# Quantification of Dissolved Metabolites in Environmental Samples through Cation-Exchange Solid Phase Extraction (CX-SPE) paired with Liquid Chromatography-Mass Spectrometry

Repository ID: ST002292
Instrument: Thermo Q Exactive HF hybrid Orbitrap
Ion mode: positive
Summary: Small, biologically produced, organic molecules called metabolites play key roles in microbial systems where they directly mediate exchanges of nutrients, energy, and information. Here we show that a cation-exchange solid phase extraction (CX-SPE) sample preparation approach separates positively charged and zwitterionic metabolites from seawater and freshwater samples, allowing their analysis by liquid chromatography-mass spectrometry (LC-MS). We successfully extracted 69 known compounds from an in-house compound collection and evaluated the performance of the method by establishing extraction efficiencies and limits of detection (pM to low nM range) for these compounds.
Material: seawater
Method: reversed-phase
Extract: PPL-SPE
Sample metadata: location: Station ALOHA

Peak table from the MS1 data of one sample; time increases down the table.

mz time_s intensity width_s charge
213.925 110 7.6e4 18 -
531.209 110 6.4e4 2 -
341.123 111 8.3e4 62 -
171.065 111 7.8e4 12 -
328.103 111 6.1e4 8 -
152.039 111 5.9e4 5 -
334.186 111 5.9e4 5 -
97.065 111 2.4e5 79 -
133.076 111 8.4e4 2 -
299.113 111 7.2e4 78 -
243.120 112 5.9e4 3 -
155.082 112 7.4e4 3 -
129.055 112 7.4e4 9 -
108.081 112 6.0e4 12 -
186.113 113 1.2e5 3 -
257.150 113 7.1e4 3 -
266.175 113 1.3e5 4 -
274.089 113 7.1e4 2 -
208.575 113 6.6e4 12 -
144.138 113 6.1e4 22 -
216.095 113 3.6e5 21 1
140.070 113 9.1e4 3 -
223.096 113 9.1e4 5 -
233.112 113 7.0e4 15 -
222.112 113 6.1e4 11 -
395.133 113 6.1e4 5 -
240.123 113 5.9e4 8 -
390.176 113 5.9e4 20 -
258.181 114 8.9e4 3 -
208.097 114 6.9e4 6 -
160.030 114 5.8e4 11 -
302.160 114 6.6e4 41 -
175.016 114 6.4e4 3 -
388.218 115 4.0e5 3 1
393.173 115 9.5e4 4 -
138.055 115 8.4e4 8 -
335.124 115 7.3e4 15 -
293.999 115 6.9e4 19 -
314.160 115 6.2e4 26 -
116.107 115 1.5e5 5 -
